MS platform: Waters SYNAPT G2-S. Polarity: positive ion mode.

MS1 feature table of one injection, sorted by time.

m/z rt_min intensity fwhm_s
444.173 8.97 5.9e2 43
486.180 8.97 5.8e2 17
233.064 8.97 4.8e2 11
418.165 8.97 4.7e2 34
423.158 8.97 4.6e2 6
348.178 8.97 4.5e2 7
189.055 8.97 4.4e2 42
466.223 8.97 4.3e2 33
239.088 8.97 4.3e2 12
273.092 8.97 4.0e2 10
493.224 8.97 4.0e2 21
203.033 8.99 5.7e2 128
215.088 8.99 4.4e2 18
430.087 8.99 4.4e2 17
479.209 9.00 1.0e3 82
388.118 9.00 9.5e2 34
630.270 9.00 9.2e2 74
588.200 9.00 5.9e2 113
292.118 9.00 5.3e2 5
183.082 9.00 4.9e2 16
341.013 9.00 4.6e2 12
572.225 9.02 7.8e2 37
461.198 9.02 7.8e2 161
536.160 9.02 6.8e2 9
347.109 9.02 5.7e2 21
387.081 9.02 4.9e2 43
380.168 9.02 4.6e2 21
436.230 9.02 4.1e2 7
389.107 9.04 9.3e2 15
361.084 9.04 7.1e2 68
448.125 9.04 5.9e2 12
327.082 9.04 5.6e2 19
288.122 9.04 5.2e2 15
266.138 9.04 4.6e2 23
401.097 9.06 5.8e2 49
614.473 9.06 4.9e2 30
376.135 9.06 4.6e2 15
490.154 9.06 4.2e2 16
361.121 9.07 1.1e3 10
317.041 9.07 7.1e2 82
